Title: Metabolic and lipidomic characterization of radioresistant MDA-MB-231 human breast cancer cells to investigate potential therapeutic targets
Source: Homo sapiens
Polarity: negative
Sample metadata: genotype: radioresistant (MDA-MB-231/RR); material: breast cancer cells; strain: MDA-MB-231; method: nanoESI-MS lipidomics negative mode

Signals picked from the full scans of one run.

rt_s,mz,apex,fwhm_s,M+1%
12,791.4,2.8e3,8,-
12,807.0,5.2e3,3,-
12,575.9,4.8e3,9,-
12,598.4,3.9e3,3,-
12,766.6,3.4e3,4,-
12,1088.2,3.2e3,3,80
12,1063.8,3.0e3,2,95
12,831.9,2.9e3,3,-
12,607.0,7.2e3,4,-
12,785.2,6.7e3,6,-
12,596.1,6.4e3,6,-
12,582.2,5.7e3,15,-
12,559.9,4.3e3,6,-
12,590.3,3.8e3,2,-
12,640.1,3.8e3,3,-
12,642.0,3.6e3,7,-
12,1039.3,3.1e3,5,-
12,721.6,3.0e3,3,-
12,608.8,7.1e3,8,-
12,536.5,6.1e3,1,-
12,581.9,4.5e3,4,-
12,556.9,4.5e3,9,-
12,888.7,4.4e3,5,-
12,750.6,3.8e3,5,-
12,776.6,3.7e3,4,-
12,834.1,3.1e3,2,-
12,625.1,2.9e3,6,-
12,614.2,5.9e3,8,-
12,748.6,5.6e3,5,57
12,554.2,3.4e3,2,-
12,748.6,5.0e3,7,65
12,632.3,4.3e3,8,-
12,630.5,3.2e3,1,-
12,610.9,6.9e3,2,-
12,887.5,5.5e3,2,-
12,604.9,4.4e3,8,-
12,784.4,4.3e3,10,-
12,757.9,4.1e3,5,-
12,865.5,3.1e3,11,-
13,607.6,4.7e3,5,-
13,762.1,3.9e3,9,-
13,640.0,3.6e3,9,-
13,589.6,3.5e3,2,-
13,816.5,3.4e3,1,-
13,885.7,6.9e3,1,68
13,609.6,5.2e3,10,-
13,834.6,3.7e3,3,-
13,1045.1,2.8e3,3,-
13,810.2,4.3e3,15,51
13,837.4,3.1e3,6,-
13,550.3,4.5e3,7,-
13,810.0,3.8e3,2,58
13,818.1,3.6e3,5,-
13,533.3,3.1e3,5,-
13,558.3,6.2e3,6,-
13,806.9,5.3e3,2,-
13,638.1,3.3e3,11,-
13,609.2,6.7e3,5,-
13,534.4,3.8e3,2,-
13,722.6,3.6e3,2,-
13,831.5,3.5e3,9,-
13,579.5,3.4e3,3,-
13,773.5,3.1e3,8,-
13,844.5,3.0e3,9,61
13,718.7,6.5e3,1,-
13,509.0,5.8e3,5,-
13,579.1,4.2e3,7,-
13,721.6,4.1e3,5,-
13,589.0,3.6e3,9,-
13,1040.7,3.5e3,4,79
13,557.5,3.5e3,3,-
13,577.5,3.4e3,1,-
13,1088.6,2.9e3,7,-
13,818.6,4.5e3,2,-
13,606.0,3.8e3,1,-
13,569.2,3.4e3,2,-
13,534.0,3.0e3,1,-
13,628.4,2.9e3,2,-
13,1063.3,2.9e3,4,-
13,783.4,2.8e3,2,-
14,536.2,6.6e3,8,-
14,597.1,5.0e3,5,-
14,835.5,3.8e3,4,-
14,749.6,3.3e3,2,-
14,549.0,2.9e3,5,-
14,886.6,5.3e3,7,-
14,622.1,3.2e3,8,-
14,560.2,5.3e3,17,-
14,887.6,4.8e3,7,55
14,863.7,4.6e3,1,-
14,805.4,4.5e3,1,-
14,1057.8,3.1e3,5,-
14,718.6,6.7e3,3,-
14,596.2,6.6e3,6,-
14,808.5,6.2e3,2,-
14,558.5,5.6e3,3,-
14,719.6,5.5e3,5,46
14,552.0,3.7e3,6,-
14,819.4,3.7e3,7,-
14,534.0,3.1e3,2,-
14,611.4,6.3e3,5,-
14,809.9,4.2e3,10,-
14,632.9,4.0e3,7,-
14,758.1,3.9e3,7,-
14,593.1,3.6e3,9,-
14,598.4,3.3e3,3,-
14,1014.6,3.0e3,8,74
14,654.1,2.8e3,8,-
14,634.0,3.8e3,15,59
14,833.6,3.8e3,7,-
14,1062.1,3.0e3,4,-
14,619.0,2.9e3,12,-
14,607.3,5.1e3,3,-
14,593.1,4.3e3,4,-
14,748.0,4.0e3,1,-
14,1063.6,3.7e3,19,-
14,757.5,3.2e3,5,-
14,774.5,3.0e3,6,-
14,590.1,4.4e3,3,-
14,569.1,3.1e3,3,-
14,746.6,3.0e3,4,-
14,568.8,3.0e3,1,-
15,818.4,6.8e3,8,66
15,761.2,6.7e3,10,-
15,536.4,5.6e3,2,-
15,615.6,5.4e3,2,-
15,580.2,5.0e3,13,-
15,719.8,4.2e3,1,-
15,1068.7,4.1e3,2,-
15,1088.0,3.3e3,3,74
15,592.2,6.2e3,8,-
15,784.7,4.3e3,3,-
15,863.5,4.0e3,3,-
15,606.3,4.8e3,5,-
15,748.8,4.4e3,1,-
15,618.2,4.1e3,2,-
15,617.2,4.1e3,5,-
15,834.2,3.8e3,8,-
15,577.3,3.4e3,6,-
15,1059.5,3.2e3,4,-
15,599.6,3.0e3,1,-
15,614.8,3.0e3,4,-
15,1063.9,2.9e3,1,-
15,1078.4,2.8e3,1,-
15,589.0,4.1e3,7,-
15,750.6,3.7e3,4,-
15,749.5,3.5e3,3,-
15,533.9,3.4e3,5,-
15,1041.7,3.3e3,6,-
15,1069.3,3.2e3,6,-
15,625.8,3.0e3,3,-
15,808.5,7.1e3,8,-
15,809.0,5.8e3,7,-
15,809.1,5.5e3,9,-
15,556.9,5.4e3,9,-
15,722.5,3.6e3,3,50
15,508.4,3.0e3,5,-
15,718.5,6.1e3,3,-
15,806.9,5.9e3,8,-
15,593.3,4.5e3,9,-
15,599.9,4.5e3,3,-
15,811.3,2.8e3,11,-
15,835.6,4.3e3,6,-
16,783.9,4.5e3,2,-
16,615.3,4.1e3,6,-
16,534.2,4.0e3,6,-
16,642.1,3.4e3,8,-
16,1039.0,3.3e3,9,-
16,864.5,3.0e3,2,-
16,611.3,5.6e3,2,-
16,630.4,4.9e3,12,-
16,831.4,3.8e3,9,-
16,721.6,3.3e3,5,-
16,775.7,3.0e3,3,-
16,512.2,2.9e3,17,-
16,539.3,4.4e3,2,-
16,836.6,4.0e3,2,-
16,639.9,3.5e3,14,-
16,693.5,3.0e3,2,-
16,539.0,6.0e3,8,-
16,766.5,4.7e3,8,-
16,581.8,3.8e3,3,-
16,552.0,3.4e3,3,-
16,1038.1,3.0e3,13,-
16,1060.4,3.0e3,4,-
16,588.1,6.3e3,6,-
16,558.5,5.9e3,7,-
16,789.4,6.7e3,10,74
16,789.7,6.1e3,3,-
16,595.4,5.7e3,6,-
16,578.9,4.3e3,7,-
16,590.7,3.1e3,3,-
16,1092.4,2.8e3,2,-
16,587.4,6.6e3,3,-
16,568.3,5.5e3,1,-
16,511.1,4.6e3,8,-
16,805.7,4.5e3,12,-
16,595.5,4.5e3,1,-
16,631.9,4.0e3,7,-
16,533.7,2.8e3,1,-
16,748.5,6.2e3,2,-
16,632.2,5.5e3,9,-
16,886.5,5.4e3,3,-
16,576.1,5.0e3,10,-
16,757.9,4.4e3,3,-
16,508.9,3.7e3,3,-
16,833.3,3.7e3,6,-
16,599.0,3.5e3,6,-
16,628.1,3.2e3,8,-
16,1030.5,3.1e3,8,-
16,1038.6,3.0e3,13,-
17,592.1,6.3e3,6,-
17,583.5,6.0e3,6,-
17,745.6,3.7e3,3,-
17,549.7,3.6e3,5,-
17,774.5,3.5e3,5,-
17,622.4,3.3e3,3,-
17,1040.2,3.1e3,6,-
17,1069.8,3.1e3,10,-
17,1085.7,3.1e3,6,-
17,747.2,3.0e3,1,-
17,1062.8,2.8e3,3,-
17,785.2,5.7e3,1,-
17,834.7,3.5e3,7,-
17,861.6,3.1e3,7,-
17,747.7,6.0e3,2,-
17,556.9,5.7e3,9,-
17,614.1,5.1e3,9,-
17,818.6,4.6e3,1,-
17,1041.6,3.8e3,5,-
17,1064.8,3.4e3,6,-
17,719.6,4.7e3,3,65
17,589.0,3.5e3,6,-
17,636.0,3.4e3,5,-
17,1069.4,3.2e3,14,-
17,635.0,3.2e3,12,-
17,805.0,2.9e3,4,-
17,792.4,2.9e3,1,-
17,759.7,6.3e3,2,-
17,614.4,4.6e3,3,-
17,784.3,4.4e3,5,-
17,589.2,4.2e3,1,-
17,540.2,3.8e3,11,-
17,591.2,3.6e3,11,-
17,791.4,3.5e3,8,-
17,831.5,3.4e3,13,-
17,1059.7,3.3e3,1,-
17,722.5,3.2e3,5,-
17,864.6,3.1e3,5,-
17,1069.2,3.1e3,7,-
17,1089.6,3.0e3,4,-
17,845.5,3.0e3,6,-
17,776.5,2.8e3,7,-
17,579.8,4.4e3,6,-
17,606.2,4.2e3,2,-
17,551.2,3.9e3,7,-
17,605.1,3.0e3,4,-
17,553.1,2.9e3,8,-
17,535.9,6.8e3,12,-
17,590.0,5.4e3,5,-
17,597.2,4.6e3,5,-
17,804.5,2.8e3,5,-
17,820.4,2.8e3,4,70
18,1012.4,3.8e3,2,-
18,630.3,3.8e3,1,-
18,814.4,3.1e3,3,-
18,550.8,2.9e3,5,-
18,566.7,6.1e3,6,-
18,805.6,4.3e3,5,-
18,762.0,3.8e3,8,-
18,626.1,3.6e3,18,64
18,817.4,3.2e3,3,-
18,605.4,3.1e3,1,-
18,1014.4,3.0e3,1,-
18,816.4,2.9e3,5,-
18,538.3,4.6e3,8,-
18,557.9,4.0e3,3,-
18,641.0,3.6e3,9,-
18,549.1,3.2e3,7,-
18,601.2,2.9e3,3,-
18,774.7,3.1e3,2,-
18,612.7,6.3e3,17,-
18,556.9,5.5e3,11,-
18,807.0,5.0e3,3,-
18,597.2,4.7e3,6,-
18,783.7,4.5e3,4,-
18,591.0,4.0e3,8,-
18,654.4,3.0e3,9,-
18,1043.5,2.8e3,2,88
18,790.6,6.0e3,3,-
18,614.3,5.3e3,1,-
18,784.6,4.8e3,3,-
18,818.1,4.2e3,2,-
18,847.4,3.4e3,2,-
18,718.5,6.5e3,3,-
18,609.3,5.8e3,4,-
18,538.0,5.5e3,7,-
18,1067.7,4.3e3,2,-
18,718.6,6.9e3,5,-
18,1065.7,3.8e3,2,-
18,1013.5,3.2e3,4,-
18,773.5,3.0e3,3,-
18,883.6,3.0e3,7,-
19,887.6,6.3e3,5,51
19,818.6,5.5e3,1,80
19,834.4,3.9e3,3,-
19,599.6,3.8e3,7,-
19,618.3,3.8e3,3,-
19,792.5,3.6e3,4,-
19,1042.5,3.5e3,8,-
19,599.3,3.4e3,10,-
19,614.0,5.9e3,7,63
19,750.5,4.7e3,7,-
19,598.0,4.2e3,8,-
19,1066.0,3.9e3,3,-
19,1062.5,3.6e3,8,86
19,749.6,3.6e3,6,-
19,721.6,3.4e3,4,-
19,846.5,3.3e3,4,-
19,641.2,2.8e3,7,-
19,606.2,4.7e3,8,-
19,617.0,4.4e3,4,-
19,534.5,4.1e3,1,-
19,642.1,3.6e3,8,-
19,861.6,3.5e3,6,-
19,617.8,3.4e3,1,-
19,569.1,3.3e3,7,-
19,624.0,3.1e3,10,-
19,784.9,6.0e3,5,-
19,758.1,4.6e3,12,-
19,634.5,3.8e3,2,-
19,775.5,3.8e3,4,-
19,831.3,3.6e3,4,-
19,761.1,6.3e3,9,-
19,832.5,4.7e3,2,-
19,804.2,3.1e3,4,-
19,1014.3,2.8e3,4,-
19,886.6,6.6e3,4,-
19,550.1,5.0e3,9,-
19,599.9,4.8e3,15,-
19,764.5,3.1e3,10,-
19,583.0,6.7e3,3,-
19,611.9,6.7e3,10,-
19,567.0,5.4e3,20,-
19,1068.5,4.0e3,4,-
19,511.1,3.9e3,4,-
19,581.3,3.7e3,8,-
19,1068.7,3.6e3,1,-
19,510.8,3.5e3,2,-
19,835.6,5.0e3,4,-
19,1043.0,3.6e3,1,-
19,630.5,3.5e3,1,-
19,639.9,3.5e3,10,-
19,623.1,2.8e3,4,-
20,568.1,6.9e3,11,51
20,560.9,6.4e3,3,-
20,509.1,4.6e3,10,-
20,580.5,3.4e3,1,-
20,639.3,3.3e3,15,-
20,558.8,7.2e3,11,-
20,606.9,6.6e3,8,-
20,790.4,5.5e3,10,55
20,810.2,4.3e3,19,-
20,605.9,3.8e3,8,-
20,632.8,3.7e3,3,-
20,775.7,3.5e3,2,-
20,549.5,3.4e3,3,-
20,508.3,3.3e3,5,-
20,773.5,3.2e3,7,-
20,601.0,3.0e3,7,-
20,648.4,2.9e3,2,-
20,538.0,5.5e3,6,-
20,539.3,4.7e3,2,-
20,534.3,4.1e3,4,-
20,630.1,4.0e3,15,-
20,533.2,3.3e3,2,-
20,744.5,3.2e3,11,-
20,625.3,2.9e3,6,-
20,570.2,2.9e3,4,-
20,608.1,6.4e3,9,-
20,560.1,5.3e3,8,-
20,556.4,4.3e3,3,-
20,557.4,3.7e3,6,-
20,1090.1,3.2e3,4,-
20,774.3,3.0e3,5,-
20,539.0,6.5e3,9,-
20,552.2,4.2e3,10,-
20,637.9,3.3e3,8,-
20,640.3,3.2e3,8,-
20,568.3,7.1e3,7,-
20,615.6,5.4e3,3,-
20,1040.5,4.4e3,6,-
20,624.2,3.5e3,5,-
20,1038.4,3.2e3,11,-
20,1064.9,3.1e3,3,-
20,762.1,3.0e3,4,-
20,1031.5,3.0e3,9,-
20,883.6,3.0e3,10,-
21,593.7,6.2e3,2,-
21,582.3,5.6e3,4,-
